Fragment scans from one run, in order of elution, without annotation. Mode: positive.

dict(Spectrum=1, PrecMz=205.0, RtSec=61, peaks={58.6: 30, 97.9: 24, 98.9: 26, 121.9: 22, 134.8: 37, 138.8: 27, 139.8: 22, 156.8: 24, 158.8: 27, 163.8: 30, 173.9: 27, 174.8: 22, 174.8: 100, 198.8: 32})

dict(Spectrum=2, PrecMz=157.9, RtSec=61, peaks={65.1: 37, 97.9: 40, 98.9: 29, 102.9: 33, 106.9: 29, 107.9: 29, 115.9: 62, 116.8: 100, 120.8: 50, 128.5: 31, 133.9: 33, 134.8: 50, 142.9: 34, 152.8: 27})

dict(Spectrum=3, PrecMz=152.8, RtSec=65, peaks={116.8: 46, 116.8: 28, 117.3: 10, 134.8: 100, 136.9: 23, 141.5: 14, 148.9: 26, 152.8: 33})

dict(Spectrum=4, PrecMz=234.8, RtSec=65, peaks={132.0: 41, 132.8: 42, 138.8: 43, 150.8: 43, 150.8: 48, 159.0: 39, 161.8: 45, 168.8: 48, 169.8: 50, 196.8: 55, 198.8: 63, 200.8: 75, 201.8: 40, 216.7: 100})

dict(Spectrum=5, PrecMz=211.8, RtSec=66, peaks={49.4: 39, 57.7: 46, 97.9: 54, 104.9: 48, 106.9: 85, 115.9: 92, 122.9: 41, 124.9: 40, 133.9: 100, 134.9: 54, 143.4: 40, 148.8: 47, 164.3: 45, 184.8: 40})

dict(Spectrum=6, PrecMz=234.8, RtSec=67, peaks={96.4: 33, 110.2: 33, 156.8: 34, 168.8: 32, 178.8: 33, 182.8: 33, 198.8: 100, 201.3: 33, 203.3: 39, 213.8: 39, 214.8: 36, 216.8: 46, 234.8: 59, 234.9: 34})

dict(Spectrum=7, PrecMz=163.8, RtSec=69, peaks={53.2: 52, 88.9: 39, 106.9: 85, 115.9: 100, 117.9: 50, 127.8: 44, 133.9: 56, 134.4: 42, 135.4: 48, 137.9: 51, 145.4: 56, 147.9: 42, 151.9: 45, 152.9: 39})

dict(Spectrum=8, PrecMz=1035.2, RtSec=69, peaks={114.9: 40, 306.0: 52, 746.1: 37, 798.6: 29, 806.9: 29, 810.9: 39, 874.4: 47, 884.3: 23, 943.2: 59, 943.2: 100, 944.2: 35, 944.2: 26, 945.2: 28, 948.1: 32})

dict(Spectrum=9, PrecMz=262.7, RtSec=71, peaks={101.9: 34, 116.8: 37, 164.8: 40, 165.4: 34, 165.6: 34, 176.8: 32, 182.8: 41, 182.8: 84, 198.8: 95, 201.8: 55, 216.8: 100, 218.8: 49, 235.7: 39, 252.8: 42})

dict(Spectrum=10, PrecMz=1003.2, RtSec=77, peaks={147.8: 6, 298.6: 37, 308.9: 5, 439.1: 38, 837.4: 14, 877.3: 44, 914.0: 35, 925.6: 17, 930.8: 23, 943.2: 100, 944.2: 40, 945.8: 15, 949.2: 34})

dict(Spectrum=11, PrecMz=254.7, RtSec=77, peaks={156.8: 24, 161.8: 28, 178.2: 22, 198.8: 59, 199.8: 30, 200.8: 25, 214.7: 23, 216.8: 52, 217.8: 35, 218.8: 54, 232.2: 25, 234.8: 100, 235.8: 34, 252.7: 47})

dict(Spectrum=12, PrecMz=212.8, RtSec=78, peaks={97.9: 91, 98.4: 54, 116.8: 49, 121.4: 53, 121.8: 53, 124.9: 50, 127.4: 55, 133.9: 100, 134.8: 98, 135.9: 56, 136.8: 54, 150.8: 56, 154.8: 51, 156.8: 52})

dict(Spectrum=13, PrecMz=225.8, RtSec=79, peaks={54.0: 29, 116.8: 28, 120.9: 33, 139.9: 35, 148.8: 39, 156.8: 100, 158.9: 25, 162.3: 28, 164.8: 24, 166.8: 24, 173.8: 24, 184.8: 45, 197.2: 29, 202.8: 27})

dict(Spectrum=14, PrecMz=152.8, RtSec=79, peaks={75.1: 5, 116.8: 31, 128.1: 35, 134.8: 100, 136.8: 41})

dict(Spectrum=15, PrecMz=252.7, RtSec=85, peaks={134.8: 20, 136.8: 21, 140.9: 21, 157.5: 27, 164.8: 20, 178.8: 21, 182.8: 25, 198.6: 23, 198.8: 31, 199.8: 22, 216.8: 34, 217.8: 32, 230.7: 23, 234.8: 100})

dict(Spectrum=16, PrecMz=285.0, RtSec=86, peaks={76.8: 46, 116.8: 44, 144.9: 64, 164.8: 61, 168.8: 51, 182.8: 43, 215.7: 47, 222.7: 57, 224.8: 53, 234.8: 100, 240.7: 47, 252.8: 64, 260.7: 47, 261.2: 61})

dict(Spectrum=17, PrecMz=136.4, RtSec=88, peaks={53.5: 23, 61.5: 16, 94.4: 15, 97.9: 49, 107.4: 63, 115.9: 43, 116.8: 69, 116.9: 45, 124.9: 63, 125.9: 40, 134.8: 100})

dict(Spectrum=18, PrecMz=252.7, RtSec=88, peaks={113.4: 25, 119.9: 26, 150.8: 26, 193.7: 25, 196.8: 25, 198.8: 46, 199.8: 27, 200.8: 24, 204.8: 28, 209.8: 27, 216.8: 37, 234.8: 100, 236.8: 29, 239.7: 23})

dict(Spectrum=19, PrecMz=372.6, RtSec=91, peaks={136.9: 23, 212.7: 20, 232.7: 27, 234.7: 28, 238.2: 39, 252.7: 24, 252.8: 30, 272.7: 36, 313.0: 36, 336.6: 36, 337.6: 17, 354.6: 80, 355.6: 50, 372.6: 100})

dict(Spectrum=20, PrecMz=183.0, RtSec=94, peaks={97.9: 97, 104.9: 43, 106.9: 36, 115.9: 100, 116.6: 41, 116.8: 69, 118.8: 37, 124.9: 68, 125.4: 50, 133.9: 36, 133.9: 47, 138.8: 50, 142.9: 85, 152.8: 38})

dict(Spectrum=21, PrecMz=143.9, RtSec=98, peaks={74.4: 82, 88.9: 66, 97.9: 90, 98.9: 95, 106.9: 74, 115.0: 79, 115.9: 95, 116.4: 84, 116.8: 100, 116.9: 59, 118.8: 75, 133.9: 66, 134.8: 80, 138.6: 59})

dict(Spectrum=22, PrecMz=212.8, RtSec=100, peaks={106.9: 30, 107.4: 25, 115.9: 43, 116.8: 30, 117.5: 21, 124.9: 23, 125.9: 24, 126.9: 22, 132.8: 22, 133.9: 50, 142.9: 100, 152.7: 31, 172.8: 28, 212.7: 24})

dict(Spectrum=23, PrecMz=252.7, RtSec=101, peaks={45.4: 18, 71.0: 20, 131.9: 18, 140.9: 20, 154.8: 19, 164.9: 19, 198.8: 100, 200.8: 33, 216.8: 48, 217.8: 20, 218.8: 43, 221.7: 20, 234.8: 87, 252.7: 38})

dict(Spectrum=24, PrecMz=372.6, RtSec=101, peaks={144.0: 38, 186.9: 39, 196.8: 36, 229.7: 48, 272.6: 40, 316.6: 44, 319.6: 40, 329.6: 41, 348.6: 37, 354.6: 100, 355.6: 40, 356.6: 43, 372.6: 45, 372.7: 45})

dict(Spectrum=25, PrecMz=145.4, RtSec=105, peaks={88.9: 34, 89.4: 18, 97.9: 12, 104.9: 13, 116.4: 17, 116.8: 16, 117.0: 24, 123.9: 15, 124.9: 16, 125.4: 21, 133.9: 36, 135.9: 15, 142.9: 100, 143.9: 13})

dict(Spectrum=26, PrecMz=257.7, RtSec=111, peaks={96.3: 41, 106.9: 51, 133.9: 48, 142.9: 42, 164.8: 44, 198.7: 43, 200.8: 78, 202.8: 47, 204.8: 48, 216.7: 100, 218.8: 42, 230.7: 40, 234.8: 67, 236.7: 84})

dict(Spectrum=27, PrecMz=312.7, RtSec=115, peaks={104.9: 28, 137.9: 28, 168.2: 39, 209.0: 31, 225.7: 28, 269.7: 29, 270.7: 36, 276.7: 100, 277.7: 41, 283.6: 32, 293.7: 30, 294.7: 87, 301.1: 30, 312.7: 37})

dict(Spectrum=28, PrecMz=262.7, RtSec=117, peaks={133.9: 32, 146.9: 23, 166.8: 23, 173.3: 29, 198.8: 44, 200.8: 24, 200.8: 26, 216.7: 25, 216.8: 100, 225.7: 25, 226.7: 27, 234.8: 56, 242.7: 29, 260.9: 24})

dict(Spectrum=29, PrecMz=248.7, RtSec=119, peaks={107.9: 42, 146.8: 41, 150.8: 42, 152.8: 46, 160.8: 45, 170.8: 48, 172.8: 72, 185.8: 43, 195.7: 48, 200.8: 100, 212.7: 41, 215.8: 43, 218.8: 38, 232.7: 38})

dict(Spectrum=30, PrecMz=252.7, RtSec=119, peaks={67.6: 18, 82.0: 16, 87.7: 17, 109.6: 16, 114.5: 21, 115.9: 18, 155.8: 17, 163.8: 21, 172.8: 16, 198.8: 55, 216.8: 58, 234.8: 100, 235.8: 21, 252.7: 94})

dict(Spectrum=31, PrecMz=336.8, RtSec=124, peaks={122.9: 49, 135.0: 33, 176.4: 35, 182.8: 47, 224.7: 42, 230.7: 40, 242.7: 32, 247.7: 47, 256.7: 34, 264.2: 45, 276.7: 100, 295.7: 38, 298.2: 37, 301.6: 38})

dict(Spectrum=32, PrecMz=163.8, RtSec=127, peaks={47.8: 23, 68.2: 41, 105.0: 25, 106.9: 29, 107.9: 27, 115.9: 34, 118.8: 26, 122.9: 26, 133.9: 93, 134.8: 35, 134.9: 25, 142.9: 100, 152.8: 29, 163.8: 34})

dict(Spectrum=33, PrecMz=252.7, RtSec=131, peaks={95.5: 32, 165.8: 28, 183.8: 33, 184.8: 34, 193.0: 28, 193.8: 29, 198.8: 38, 203.7: 34, 216.8: 48, 217.8: 34, 218.8: 30, 234.8: 100, 235.8: 33, 236.7: 35})

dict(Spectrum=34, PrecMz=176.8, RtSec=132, peaks={49.6: 19, 106.9: 17, 127.9: 15, 133.9: 22, 138.8: 18, 140.8: 33, 141.8: 18, 144.8: 17, 146.4: 15, 148.4: 16, 153.4: 16, 156.8: 100, 174.8: 66, 176.8: 29})

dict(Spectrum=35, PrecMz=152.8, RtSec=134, peaks={100.9: 44, 100.9: 37, 116.8: 100, 117.8: 38, 134.8: 62, 136.9: 50, 143.2: 7})

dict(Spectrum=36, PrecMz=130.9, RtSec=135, peaks={68.2: 26, 73.9: 32, 74.4: 5, 116.8: 100, 117.8: 44})

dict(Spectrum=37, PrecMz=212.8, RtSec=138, peaks={46.6: 54, 97.9: 47, 104.9: 47, 106.9: 47, 115.9: 61, 121.8: 54, 124.9: 84, 128.3: 47, 133.9: 100, 134.8: 48, 142.9: 84, 142.9: 50, 184.8: 48, 194.7: 49})

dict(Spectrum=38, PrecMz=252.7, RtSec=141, peaks={94.4: 14, 115.6: 16, 138.8: 14, 138.9: 14, 155.8: 14, 198.8: 24, 216.8: 32, 217.8: 23, 218.8: 20, 234.8: 100, 235.8: 24, 236.7: 21, 243.7: 18, 252.7: 23})

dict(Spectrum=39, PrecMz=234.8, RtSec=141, peaks={94.3: 45, 106.9: 52, 109.9: 39, 138.3: 67, 165.3: 42, 176.8: 38, 180.8: 38, 186.8: 47, 198.8: 68, 200.8: 52, 208.8: 47, 211.8: 50, 216.8: 75, 234.8: 100})

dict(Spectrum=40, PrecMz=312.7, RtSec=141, peaks={104.9: 49, 136.9: 74, 146.8: 55, 185.8: 64, 189.2: 50, 225.7: 59, 230.6: 48, 258.7: 50, 259.7: 49, 276.7: 94, 278.7: 52, 294.7: 100, 312.7: 48, 312.9: 55})

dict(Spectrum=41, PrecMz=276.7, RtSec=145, peaks={85.1: 41, 124.9: 40, 134.8: 43, 152.8: 51, 162.8: 42, 173.3: 53, 198.8: 100, 198.8: 47, 199.9: 52, 217.8: 42, 218.7: 47, 234.8: 73, 248.7: 43, 252.7: 41})

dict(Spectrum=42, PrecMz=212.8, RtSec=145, peaks={47.3: 29, 74.0: 24, 107.4: 27, 115.9: 48, 124.9: 24, 132.7: 29, 133.9: 100, 134.8: 49, 134.9: 25, 136.8: 26, 140.8: 25, 168.8: 25, 174.3: 23, 211.3: 33})

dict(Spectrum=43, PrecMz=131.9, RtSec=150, peaks={85.1: 5, 116.8: 100})

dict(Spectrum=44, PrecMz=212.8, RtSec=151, peaks={86.4: 27, 97.9: 27, 106.9: 44, 115.9: 58, 124.9: 40, 133.9: 100, 142.9: 62, 156.8: 39, 163.8: 28, 164.3: 27, 170.8: 24, 174.8: 23, 175.8: 24, 194.7: 22})

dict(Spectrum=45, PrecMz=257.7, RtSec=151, peaks={66.3: 37, 91.0: 26, 97.9: 25, 106.9: 28, 132.8: 30, 156.8: 23, 173.8: 42, 200.8: 35, 203.8: 30, 216.7: 43, 234.7: 100, 236.8: 54, 237.7: 29, 252.7: 25})

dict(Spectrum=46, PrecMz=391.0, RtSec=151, peaks={148.9: 100, 224.7: 45, 230.7: 40, 245.7: 36, 258.6: 41, 261.7: 31, 286.6: 43, 287.7: 41, 303.6: 45, 319.6: 38, 332.6: 33, 336.6: 32, 354.6: 32, 370.6: 41})

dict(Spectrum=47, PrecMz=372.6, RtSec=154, peaks={89.7: 50, 132.5: 32, 159.9: 33, 230.7: 30, 260.7: 35, 262.2: 31, 263.7: 32, 271.3: 42, 289.9: 42, 296.7: 35, 299.1: 31, 318.6: 38, 339.6: 35, 354.6: 100})

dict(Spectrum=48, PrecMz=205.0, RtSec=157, peaks={120.8: 100, 124.9: 47, 130.9: 35, 138.8: 90, 138.9: 39, 142.8: 35, 152.8: 48, 156.8: 45, 158.8: 39, 174.8: 88, 184.8: 47, 186.8: 48, 196.8: 42, 198.8: 37})

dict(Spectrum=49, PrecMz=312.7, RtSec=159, peaks={66.6: 49, 121.0: 60, 135.8: 47, 207.7: 52, 211.6: 43, 212.7: 47, 230.7: 59, 258.7: 45, 261.7: 48, 262.8: 61, 272.2: 57, 276.7: 100, 294.7: 46, 295.7: 47})

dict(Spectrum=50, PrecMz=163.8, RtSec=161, peaks={88.9: 40, 115.9: 48, 120.9: 34, 124.0: 35, 128.8: 37, 133.9: 100, 134.8: 18, 142.9: 34, 156.8: 37, 163.8: 46})

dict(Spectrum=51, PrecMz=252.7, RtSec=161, peaks={65.8: 31, 69.6: 33, 118.6: 29, 138.8: 37, 164.4: 32, 167.8: 28, 180.8: 27, 196.7: 26, 211.0: 28, 216.8: 42, 217.8: 48, 234.8: 100, 234.8: 31, 252.7: 28})

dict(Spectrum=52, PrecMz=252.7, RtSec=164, peaks={130.9: 21, 158.8: 22, 165.8: 19, 198.8: 45, 198.8: 61, 200.7: 20, 216.8: 60, 217.8: 31, 218.8: 19, 234.6: 21, 234.8: 100, 236.7: 22, 239.7: 19, 252.7: 23})

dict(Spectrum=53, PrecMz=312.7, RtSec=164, peaks={130.9: 35, 136.8: 34, 157.9: 34, 208.7: 38, 234.7: 37, 235.7: 46, 258.7: 34, 258.7: 35, 259.7: 34, 261.7: 45, 269.7: 41, 276.7: 60, 287.7: 40, 294.7: 100})

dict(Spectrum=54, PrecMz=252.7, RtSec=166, peaks={91.5: 25, 128.2: 29, 146.9: 24, 154.8: 25, 198.8: 49, 199.8: 26, 200.8: 24, 215.7: 26, 216.7: 85, 217.7: 28, 218.2: 25, 221.7: 27, 234.8: 100, 252.7: 46})

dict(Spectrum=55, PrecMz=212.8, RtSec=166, peaks={84.2: 43, 93.7: 44, 97.9: 48, 99.2: 42, 106.9: 46, 133.9: 100, 142.9: 55, 152.8: 61, 155.9: 46, 156.8: 79, 168.9: 46, 170.8: 43, 184.8: 42, 208.9: 47})

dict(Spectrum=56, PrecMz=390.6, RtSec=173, peaks={148.9: 100, 205.0: 49, 224.7: 51, 233.0: 37, 238.7: 36, 306.6: 56, 310.6: 57, 316.2: 66, 320.1: 64, 335.8: 54, 336.6: 71, 363.8: 46, 368.6: 37, 391.0: 52})

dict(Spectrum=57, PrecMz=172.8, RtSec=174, peaks={54.3: 34, 97.6: 27, 98.4: 33, 106.9: 32, 116.8: 30, 116.9: 33, 134.2: 31, 138.8: 34, 138.8: 81, 145.8: 48, 154.8: 31, 156.8: 100, 159.0: 29, 163.8: 44})

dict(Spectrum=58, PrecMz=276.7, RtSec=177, peaks={54.3: 30, 108.8: 30, 134.8: 26, 134.8: 24, 147.9: 23, 170.8: 34, 174.7: 25, 184.7: 24, 184.9: 24, 198.8: 38, 216.8: 50, 234.8: 100, 249.2: 30, 272.9: 24})

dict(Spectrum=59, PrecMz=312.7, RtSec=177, peaks={195.2: 56, 210.7: 62, 215.7: 48, 222.4: 55, 225.8: 72, 258.7: 52, 262.2: 68, 276.7: 47, 278.7: 47, 292.1: 47, 294.7: 100, 295.7: 62, 296.7: 54, 312.3: 46})

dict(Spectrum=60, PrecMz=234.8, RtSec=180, peaks={73.9: 49, 120.8: 49, 123.9: 48, 132.8: 47, 146.8: 45, 156.8: 72, 165.8: 46, 168.8: 71, 178.3: 45, 193.8: 47, 198.8: 68, 209.8: 50, 213.7: 49, 234.7: 100})

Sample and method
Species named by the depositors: Bryozoans and Tunicates
Mass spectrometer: maXis
Preparation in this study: Extracted with ethyl acetate and methanol; UPLC-MS/MS on a Bruker maXis qTOF.
Study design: Benthic interaction samples (mostly bryozoans and tunicates) were collected from ARMS plates in Moorea.
Method: UPLC-MS/MS qTOF maXis
Extract: ethyl acetate and methanol
Setting: ARMS plates, Moorea, Pacific Ocean
Study: Moorea Interactions 2014 UPLC-MS/MS qTOF Maxis
Tags: Test complete submission
